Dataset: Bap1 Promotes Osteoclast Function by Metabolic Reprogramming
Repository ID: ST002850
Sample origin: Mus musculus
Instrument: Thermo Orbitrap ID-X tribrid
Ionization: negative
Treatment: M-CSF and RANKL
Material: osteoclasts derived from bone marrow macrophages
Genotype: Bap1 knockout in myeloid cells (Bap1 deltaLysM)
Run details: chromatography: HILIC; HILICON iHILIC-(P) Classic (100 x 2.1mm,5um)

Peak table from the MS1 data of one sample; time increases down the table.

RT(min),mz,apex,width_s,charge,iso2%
6.40,200.986,1.3e3,14,-,-
6.40,152.072,1.3e3,13,-,-
6.40,174.986,1.3e3,13,-,-
6.43,166.054,3.4e4,27,1,5
6.43,130.087,2.3e4,29,-,-
6.43,168.991,2.1e4,11,-,-
6.43,253.050,1.8e4,9,-,-
6.43,100.986,1.4e4,25,-,-
6.43,300.049,1.4e4,13,-,-
6.43,126.905,1.2e4,23,-,-
6.43,130.931,7.2e3,39,-,-
6.43,85.029,5.7e3,23,-,-
6.43,237.125,5.5e3,25,-,-
6.43,156.946,4.7e3,13,-,-
6.43,179.056,3.9e3,7,-,-
6.43,132.929,3.5e3,25,-,-
6.43,260.125,2.9e3,7,-,-
6.43,160.949,2.8e3,34,-,-
6.43,321.040,2.8e3,9,-,-
6.43,239.078,2.2e3,13,-,-
6.43,382.100,2.0e3,7,-,-
6.43,87.003,2.0e3,38,-,-
6.43,122.036,1.7e3,58,-,-
6.43,157.052,1.6e3,32,-,-
6.43,138.987,1.6e3,18,-,-
6.43,205.072,1.5e3,18,-,-
6.43,88.988,1.5e3,38,-,-
6.43,99.009,1.4e3,16,-,-
6.43,161.082,1.4e3,23,-,-
6.43,111.045,1.3e3,30,-,-
6.46,203.067,2.2e4,11,-,-
6.46,75.009,1.7e4,11,-,-
6.46,185.057,1.1e4,11,-,-
6.46,103.040,5.9e3,61,-,-
6.46,98.967,5.7e3,25,-,-
6.46,141.067,5.4e3,11,-,-
6.46,137.024,3.2e3,14,-,-
6.46,116.046,3.1e3,5,-,-
6.46,111.056,2.7e3,22,-,-
6.46,143.071,2.6e3,39,-,-
6.46,94.983,2.2e3,16,-,-
6.46,144.045,2.1e3,32,-,-
6.46,103.004,1.9e3,34,-,-
6.46,268.997,1.4e3,11,-,-
6.46,99.028,1.2e3,9,-,-
6.46,80.975,1.2e3,23,-,-
6.49,214.042,9.3e3,9,-,-
6.49,201.099,9.1e3,9,-,-
6.49,159.030,8.2e3,9,-,-
6.49,133.014,6.9e3,18,-,-
6.49,397.114,4.4e3,7,-,-
6.49,179.056,3.1e3,11,-,-
6.49,212.835,2.8e3,18,-,-
6.49,133.052,2.4e3,22,-,-
6.49,103.015,2.3e3,25,-,-
6.49,144.030,1.4e3,32,-,-
6.52,171.041,2.9e4,9,-,-
6.52,280.049,2.2e4,7,-,-
6.52,236.030,2.0e4,9,-,-
6.52,189.052,1.9e4,7,-,-
6.52,76.970,1.6e4,11,-,-
6.52,93.001,1.2e4,61,-,-
6.52,239.034,1.1e4,9,-,-
6.52,152.996,1.0e4,9,-,-
6.52,140.012,8.2e3,9,-,-
6.52,215.046,7.9e3,7,-,-
6.52,173.093,5.4e3,7,-,-
6.52,313.035,3.0e3,7,-,-
6.52,110.036,2.5e3,9,-,-
6.52,120.067,1.9e3,45,-,-
6.52,100.004,1.6e3,27,-,-
6.52,135.050,1.6e3,32,-,-
6.52,140.046,1.6e3,58,-,-
6.52,158.036,1.3e3,16,-,-
6.55,312.026,2.5e4,7,-,-
6.55,421.004,1.0e4,13,-,-
6.55,122.907,8.9e3,9,-,-
6.55,214.055,8.2e3,9,-,-
6.55,324.050,7.0e3,7,-,-
6.55,140.917,5.0e3,11,-,-
6.55,274.105,3.0e3,7,-,-
6.58,307.115,1.9e4,9,1,-
6.58,280.035,5.7e3,14,-,-
6.58,610.060,2.4e3,15,-,-
6.61,405.093,1.0e4,9,-,-
6.61,507.982,8.7e3,7,-,-
6.61,405.089,8.1e3,7,-,-
6.61,225.099,7.3e3,11,-,-
6.61,507.975,5.1e3,9,-,-
6.61,605.959,4.6e3,7,-,-
6.61,605.949,4.1e3,7,-,-
6.61,221.984,2.9e3,13,-,-
6.61,644.911,2.2e3,11,-,-
6.61,194.936,1.6e3,13,-,-
6.64,390.898,3.4e4,11,-,-
6.64,96.972,1.9e4,11,-,-
6.64,176.934,1.8e4,11,-,-
6.64,512.826,1.4e4,13,-,-
6.64,412.884,1.0e4,13,-,-
6.64,610.792,7.8e3,13,-,-
6.64,194.953,7.5e3,11,-,-
6.64,194.954,5.5e3,7,-,-
6.64,608.838,4.4e3,9,-,-
6.64,586.847,4.0e3,7,-,-
6.64,684.833,2.7e3,7,-,-
6.64,96.940,2.5e3,13,-,-
6.64,573.969,2.2e3,11,-,-
6.64,304.527,2.1e3,9,-,-
6.64,73.231,1.6e3,9,-,-
6.64,378.014,1.3e3,9,-,-
6.67,174.947,1.3e4,18,-,-
6.67,488.880,1.3e4,9,-,-
6.67,488.874,1.1e4,11,-,-
6.67,173.495,8.8e3,11,-,-
6.67,198.918,8.3e3,11,-,-
6.67,334.880,8.2e3,15,-,-
6.67,314.906,8.2e3,11,-,-
6.67,412.879,8.0e3,13,-,-
6.67,586.856,7.4e3,9,-,-
6.67,292.933,6.9e3,7,-,-
6.67,314.904,6.7e3,13,-,-
6.67,132.946,5.3e3,13,-,-
6.67,178.940,4.9e3,11,-,-
6.67,140.976,4.7e3,11,-,-
6.67,382.552,4.5e3,11,-,-
6.67,510.855,4.0e3,11,-,-
6.67,510.862,4.0e3,11,-,-
6.67,414.843,4.0e3,13,-,-
6.67,496.866,2.9e3,7,-,-
6.67,134.943,2.4e3,11,-,-
6.67,608.829,2.3e3,11,-,-
6.67,392.906,2.0e3,9,-,-
6.67,96.684,1.9e3,11,-,-
6.67,97.256,1.6e3,13,-,-
6.67,178.884,1.6e3,13,-,-
6.67,73.231,1.6e3,7,-,-
6.70,93.010,2.1e4,15,-,-
6.70,610.802,1.6e4,13,-,-
6.70,216.928,1.5e4,15,-,-
6.70,512.819,9.4e3,13,-,-
6.70,254.913,8.7e3,15,-,-
6.70,118.951,7.9e3,20,-,-
6.70,236.903,7.7e3,16,-,-
6.70,173.497,7.5e3,33,-,-
6.70,334.878,7.4e3,16,-,-
6.70,414.847,6.4e3,13,-,-
6.70,96.962,3.8e3,9,-,-
6.70,273.038,3.7e3,9,-,-
6.70,233.078,3.6e3,7,-,-
6.70,197.895,3.5e3,11,-,-
6.70,96.964,3.4e3,13,-,-
6.70,308.058,2.6e3,13,-,-
6.70,194.938,2.5e3,9,-,-
6.70,135.945,2.5e3,49,-,-
6.70,444.032,1.9e3,18,-,-
6.70,487.103,1.8e3,9,-,-
6.70,96.946,1.8e3,11,-,-
6.70,96.947,1.5e3,13,-,-
6.73,196.895,3.3e4,16,-,-
6.73,607.072,2.0e4,11,1,-
6.73,429.060,7.1e3,9,-,-
6.73,429.055,5.6e3,9,-,-
6.73,180.952,4.8e3,22,-,-
6.73,704.044,4.1e3,7,-,-
6.73,67.342,2.5e3,11,-,-
6.73,165.019,2.3e3,6,-,-
6.73,96.993,1.7e3,15,-,-
6.73,133.051,1.2e3,34,-,-
6.76,302.533,2.5e4,11,2,-
6.76,163.025,2.1e4,9,-,-
6.76,67.342,9.1e3,7,-,-
6.76,67.343,6.5e3,7,-,-
6.76,347.038,5.7e3,9,-,-
6.76,347.040,5.3e3,7,-,-
6.76,405.983,2.0e3,9,-,-
6.76,194.900,1.6e3,13,-,-
6.76,326.989,1.5e3,16,-,-
6.76,200.943,1.3e3,18,-,-
6.79,210.028,1.1e4,7,-,-
6.79,481.060,7.8e3,7,-,-
6.79,96.978,4.7e3,15,-,-
6.79,481.055,3.6e3,11,-,-
6.79,236.078,1.4e3,11,-,-
6.82,134.047,1.4e4,7,-,-
6.82,230.991,8.1e3,11,-,-
6.82,201.051,4.3e3,9,-,-
6.82,275.021,4.1e3,7,-,-
6.82,496.208,2.9e3,9,-,-
6.85,711.110,1.2e4,11,-,-
6.85,277.033,6.4e3,11,-,-
6.85,222.062,5.8e3,9,-,-
6.85,259.971,5.1e3,19,-,-
6.85,260.089,4.9e3,13,-,-
6.85,219.978,4.7e3,9,-,-
6.85,335.966,4.6e3,9,-,-
6.85,133.010,3.1e3,7,-,-
6.85,334.125,2.8e3,7,-,-
6.85,618.007,2.3e3,5,-,-
6.85,747.261,2.2e3,26,-,-
6.85,219.062,1.9e3,11,-,-
6.85,357.947,1.8e3,19,-,-
6.85,149.046,1.1e3,18,-,-
6.88,281.031,2.4e4,9,-,-
6.88,306.066,2.0e4,9,-,-
6.88,711.120,1.7e4,9,1,-
6.88,68.127,1.6e4,7,-,-
6.88,161.045,1.5e4,11,-,-
6.88,239.077,1.4e4,11,-,-
6.88,99.020,1.4e4,15,-,-
6.88,290.088,1.3e4,9,-,-
6.88,229.012,9.1e3,13,-,-
6.88,342.061,7.0e3,11,-,-
6.88,133.018,6.5e3,11,-,-
6.88,321.063,6.2e3,9,-,-
6.88,754.151,5.4e3,9,-,-
6.88,754.163,5.1e3,7,-,-
6.88,426.162,4.3e3,11,-,-
6.88,68.239,3.9e3,9,-,-
6.88,125.024,3.8e3,30,-,-
6.88,306.568,3.7e3,9,-,-
6.88,161.994,3.4e3,15,-,-
6.88,133.020,3.2e3,5,-,-
6.88,231.027,2.9e3,9,-,-
6.88,254.034,2.9e3,11,-,-
6.88,747.271,2.6e3,11,-,-
6.88,320.075,2.2e3,9,-,-
6.88,141.009,2.2e3,11,-,-
6.88,379.007,2.2e3,7,-,-
6.88,635.115,2.1e3,9,-,-
6.88,225.061,2.0e3,9,-,-
6.88,221.030,1.9e3,13,-,-
6.88,104.025,1.9e3,20,-,-
6.88,97.029,1.5e3,20,-,-
6.88,153.285,1.5e3,7,-,-
6.88,141.019,1.5e3,22,-,-
6.91,152.986,1.8e4,11,-,-
6.91,68.127,1.5e4,11,-,-
6.91,133.017,1.0e4,9,-,-
6.91,463.064,8.9e3,11,-,-
6.91,635.124,3.8e3,11,-,-
6.91,228.063,3.8e3,11,-,-
6.91,71.014,3.1e3,36,-,-
6.91,133.019,3.0e3,11,-,-
6.91,140.017,2.9e3,9,-,-
6.91,246.073,2.8e3,17,-,-
6.91,616.142,2.1e3,9,-,-
6.91,280.104,1.6e3,13,-,-
6.91,113.989,1.1e3,53,-,-
6.94,324.529,2.2e4,11,2,-
6.94,130.087,1.8e4,28,-,-
6.94,420.022,1.5e4,9,-,-
6.94,650.060,3.6e3,11,-,-
6.94,650.068,3.1e3,9,-,-
6.94,325.077,2.9e3,9,-,-
6.94,307.080,2.5e3,47,-,-
6.94,223.994,2.3e3,15,-,-
6.94,203.067,2.3e3,9,-,-
6.94,303.013,2.3e3,11,-,-
6.94,297.956,2.0e3,21,-,-
6.94,94.993,1.4e3,28,-,-
6.94,161.036,1.1e3,19,-,-
6.97,326.066,2.6e4,9,-,-
6.97,322.033,3.5e3,9,-,-
6.97,222.044,2.8e3,9,-,-
6.97,344.026,2.7e3,13,-,-
6.97,160.518,2.4e3,7,-,-
6.97,123.020,1.3e3,28,-,-
7.01,124.007,2.1e4,47,-,-
7.01,223.987,1.3e4,13,-,-
7.01,100.986,1.2e4,19,-,-
7.01,174.956,1.2e4,22,-,-
7.01,156.946,9.0e3,33,-,-
7.01,236.988,5.3e3,17,-,-
7.01,188.056,4.3e3,15,-,-
7.01,259.013,2.7e3,11,-,-
7.01,523.999,2.6e3,9,-,-
7.01,698.126,2.0e3,7,-,-
7.01,314.965,1.9e3,13,-,-
7.01,235.992,1.6e3,13,-,-
7.01,215.093,1.3e3,47,-,-
7.04,346.056,7.2e3,17,-,-
7.04,321.040,6.2e3,9,-,-
7.04,105.019,5.7e3,9,-,-
7.04,179.997,4.8e3,11,-,-
7.04,360.141,3.3e3,11,-,-
7.04,448.006,2.6e3,8,-,-
7.04,212.508,2.6e3,9,-,-
7.04,362.051,2.6e3,8,-,-
7.04,241.998,2.1e3,13,-,-
7.04,447.985,1.5e3,8,-,-
7.04,135.971,1.4e3,55,-,-
7.04,207.015,1.3e3,9,-,-
7.04,156.030,1.2e3,74,-,-
7.04,126.003,1.2e3,34,-,-
7.07,251.041,2.6e4,11,1,-
7.07,236.024,1.6e4,11,1,-
7.07,308.045,8.5e3,15,-,-
7.07,746.281,3.3e3,11,-,-
7.07,411.018,2.7e3,11,-,-
7.07,158.046,2.6e3,17,-,-
7.10,112.052,2.7e4,9,-,-
7.10,116.928,1.4e4,17,-,-
7.10,480.568,5.4e3,8,2,-
7.10,495.100,4.6e3,13,-,-
7.10,323.111,1.6e3,9,-,-
7.10,104.035,1.6e3,23,-,-
7.10,241.012,1.4e3,9,-,-
7.13,189.052,1.9e4,11,1,-
7.13,261.038,1.1e4,9,-,-
7.13,234.914,3.7e3,21,-,-
7.13,145.062,2.9e3,26,-,-
7.13,337.082,2.5e3,9,-,-
7.13,430.206,2.2e3,8,-,-
7.13,412.146,1.7e3,9,-,-
7.13,560.143,1.7e3,8,-,-
7.13,103.004,1.7e3,62,-,-
7.13,201.113,1.6e3,165,-,-
7.13,200.943,1.5e3,19,-,-
7.13,356.999,1.4e3,15,-,-
7.13,280.050,1.2e3,34,-,-
7.16,93.001,1.5e4,19,-,-
7.16,469.546,1.2e4,9,2,-
7.16,160.025,8.1e3,25,-,-
7.16,346.125,5.0e3,9,-,-
7.16,103.999,2.5e3,74,-,-
7.16,204.063,2.1e3,9,-,-
7.16,312.694,2.1e3,8,-,-
7.16,176.020,1.9e3,9,-,-
7.16,172.025,1.6e3,13,-,-
7.16,268.050,1.6e3,28,-,-
7.16,190.018,1.5e3,38,-,-
7.16,157.062,1.4e3,51,-,-
7.16,215.056,1.3e3,32,-,-
7.16,271.228,1.2e3,68,-,-
7.19,89.024,2.9e4,35,-,-
7.19,98.967,4.2e3,49,-,-
7.19,133.052,1.6e3,32,-,-
7.19,435.119,1.5e3,8,-,-
7.19,156.041,1.4e3,81,-,-
7.23,116.035,2.9e4,13,1,-
7.23,306.077,2.5e4,64,-,-
7.23,174.957,1.6e4,15,-,-
7.23,172.958,9.7e3,19,-,-
7.23,503.162,9.3e3,9,1,-
7.23,156.946,8.8e3,11,-,-
7.23,114.936,7.3e3,21,-,-
7.23,235.954,6.8e3,15,-,-
7.23,147.030,6.7e3,41,-,-
7.23,168.991,4.7e3,9,-,-
7.23,250.057,4.0e3,11,-,-
7.23,174.041,3.6e3,28,-,-
7.23,252.925,3.4e3,19,-,-
7.23,449.153,3.2e3,9,-,-
7.23,372.117,3.0e3,13,-,-
7.23,296.056,2.8e3,9,-,-
7.23,304.034,2.7e3,8,-,-
7.23,276.932,2.5e3,21,-,-
7.23,212.835,2.5e3,39,-,-
7.23,188.020,1.7e3,11,-,-
7.23,124.052,1.7e3,49,-,-
7.23,232.925,1.6e3,49,-,-
7.23,312.891,1.4e3,13,-,-
7.23,173.957,1.3e3,21,-,-
7.23,158.944,1.2e3,15,-,-
7.23,311.169,1.2e3,57,-,-
7.23,331.072,1.2e3,15,-,-
7.26,166.054,2.7e4,47,-,-
7.26,154.947,9.2e3,21,-,-
7.26,114.056,9.1e3,105,-,-
7.26,535.037,7.7e3,13,1,-
7.26,266.088,5.9e3,13,-,-
7.26,198.954,3.9e3,70,-,-
7.26,260.125,3.5e3,13,-,-
7.26,398.130,2.7e3,8,-,-
7.26,136.052,2.5e3,62,-,-
7.26,140.917,2.2e3,42,-,-
7.26,241.060,1.9e3,8,-,-
7.26,565.013,1.7e3,9,-,-
7.26,155.947,1.6e3,13,-,-
7.26,203.834,1.4e3,15,-,-
7.26,168.050,1.4e3,49,-,-
7.26,113.055,1.3e3,94,-,-
7.26,153.067,1.2e3,81,-,-
7.26,177.077,1.2e3,15,-,-
7.29,116.035,2.6e4,21,1,-
7.29,121.041,1.3e4,9,-,-
7.29,289.033,1.3e4,11,-,-
7.29,96.977,9.2e3,57,-,-
7.29,117.019,8.1e3,159,-,-
7.29,168.981,6.5e3,23,-,-
7.29,87.004,2.2e3,68,-,-
7.29,159.031,1.3e3,26,-,-
7.29,227.165,1.2e3,38,-,-
7.29,140.986,1.2e3,98,-,-
7.32,194.906,2.0e4,21,-,-
7.32,336.051,1.8e4,10,-,-
7.32,294.083,1.5e4,11,-,-
7.32,95.980,1.4e4,30,-,-
7.32,175.036,1.3e4,10,-,-
7.32,144.975,1.1e4,32,-,-
